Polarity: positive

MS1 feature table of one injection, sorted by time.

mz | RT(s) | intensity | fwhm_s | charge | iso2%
101.077 | 604 | 1.4e1 | 9 | - | -
119.096 | 604 | 1.2e1 | 3 | - | -
438.174 | 605 | 1.9e1 | 3 | - | -
112.967 | 605 | 1.5e1 | 6 | - | -
446.228 | 605 | 7.8e1 | 5 | - | -
115.972 | 606 | 1.9e1 | 6 | - | -
100.515 | 607 | 2.7e1 | 31 | - | -
141.968 | 608 | 5.6e1 | 5 | - | -
112.524 | 608 | 1.4e1 | 9 | - | -
338.228 | 609 | 4.7e1 | 7 | - | -
111.988 | 609 | 1.8e1 | 4 | - | -
186.958 | 609 | 4.6e1 | 30 | - | -
130.974 | 609 | 3.8e1 | 13 | - | -
169.978 | 609 | 1.5e1 | 6 | - | -
360.301 | 610 | 5.1e1 | 6 | 1 | -
110.024 | 610 | 3.3e1 | 40 | - | -
191.181 | 611 | 3.5e1 | 6 | - | -
128.958 | 611 | 3.5e1 | 5 | - | -
487.222 | 613 | 1.9e1 | 3 | - | -
1032.450 | 613 | 5.0e1 | 8 | - | -
253.046 | 613 | 1.8e1 | 4 | - | -
141.964 | 614 | 5.8e1 | 8 | - | -
128.956 | 615 | 3.9e1 | 9 | - | -
158.002 | 615 | 3.2e1 | 5 | - | -
130.010 | 615 | 1.7e1 | 6 | - | -
135.120 | 616 | 5.9e1 | 5 | - | -
404.318 | 617 | 6.2e1 | 12 | - | -
405.314 | 617 | 2.4e1 | 9 | - | -
332.267 | 617 | 1.4e1 | 7 | - | -
191.177 | 617 | 4.1e1 | 3 | - | -
341.260 | 618 | 2.6e1 | 4 | - | -
569.208 | 618 | 3.8e1 | 4 | - | -
1375.615 | 618 | 2.4e1 | 4 | - | -
575.221 | 618 | 1.9e1 | 5 | - | -
365.631 | 618 | 1.7e1 | 6 | - | -
366.129 | 619 | 6.7e1 | 7 | 2 | -
704.785 | 619 | 4.2e1 | 4 | - | -
571.204 | 619 | 3.8e1 | 3 | - | -
1043.429 | 619 | 2.6e1 | 3 | - | -
779.241 | 619 | 2.4e1 | 3 | - | -
728.249 | 619 | 2.0e1 | 3 | - | -
730.741 | 619 | 1.5e1 | 5 | - | -
731.734 | 619 | 1.4e1 | 5 | - | -
677.332 | 620 | 8.0e1 | 4 | - | -
515.292 | 620 | 5.8e1 | 3 | - | -
706.286 | 620 | 5.5e1 | 3 | - | -
702.288 | 620 | 3.7e1 | 4 | - | -
243.208 | 620 | 3.0e1 | 7 | - | -
516.303 | 620 | 2.2e1 | 3 | - | -
673.251 | 620 | 2.0e1 | 5 | - | -
358.139 | 620 | 1.4e1 | 5 | - | -
705.291 | 620 | 7.7e1 | 3 | - | -
243.214 | 620 | 2.8e1 | 6 | - | -
368.637 | 620 | 2.3e1 | 4 | - | -
149.139 | 620 | 1.5e1 | 7 | - | -
141.964 | 622 | 4.5e1 | 16 | - | -
115.970 | 622 | 1.9e1 | 21 | - | -
376.292 | 624 | 3.7e1 | 3 | - | -
130.971 | 624 | 3.6e1 | 32 | - | -
169.978 | 624 | 1.4e1 | 5 | - | -
425.271 | 624 | 3.1e1 | 6 | - | -
113.022 | 624 | 1.3e1 | 14 | - | -
143.965 | 625 | 1.6e1 | 3 | - | -
184.989 | 625 | 2.4e1 | 5 | - | -
335.247 | 627 | 4.7e1 | 6 | - | -
186.967 | 627 | 3.6e1 | 4 | - | -
1048.442 | 627 | 1.8e1 | 3 | - | -
516.286 | 628 | 3.0e1 | 4 | - | -
158.006 | 628 | 2.7e1 | 6 | - | -
213.143 | 628 | 2.1e1 | 4 | - | -
286.615 | 628 | 1.6e1 | 5 | - | -
213.146 | 629 | 1.9e1 | 6 | - | -
492.243 | 629 | 6.6e1 | 5 | - | -
540.277 | 629 | 3.8e1 | 4 | - | -
111.526 | 629 | 2.3e1 | 4 | - | -
452.218 | 630 | 3.1e1 | 4 | - | -
113.968 | 630 | 4.7e1 | 7 | - | -
617.202 | 630 | 2.1e1 | 5 | - | -
139.991 | 631 | 2.7e1 | 6 | - | -
128.957 | 631 | 3.9e1 | 6 | - | -
154.986 | 631 | 2.1e1 | 4 | - | -
112.522 | 632 | 1.5e1 | 4 | - | -
480.290 | 634 | 2.8e1 | 4 | - | -
728.238 | 634 | 3.1e1 | 4 | - | -
735.225 | 634 | 2.5e1 | 6 | - | -
460.247 | 634 | 1.6e1 | 6 | - | -
673.261 | 635 | 6.3e1 | 3 | - | -
1406.539 | 635 | 3.8e1 | 5 | - | -
593.208 | 635 | 3.8e1 | 4 | - | -
1408.539 | 635 | 2.7e1 | 4 | - | -
772.248 | 635 | 2.5e1 | 7 | - | -
702.299 | 635 | 8.1e1 | 6 | - | -
1370.650 | 635 | 8.0e1 | 4 | - | -
707.280 | 635 | 7.7e1 | 4 | - | -
368.133 | 635 | 7.1e1 | 7 | 2 | -
366.130 | 635 | 7.0e1 | 5 | - | -
722.387 | 635 | 6.4e1 | 4 | 1 | -
660.317 | 635 | 5.3e1 | 5 | - | -
678.341 | 635 | 4.8e1 | 4 | - | -
275.194 | 635 | 4.4e1 | 4 | - | -
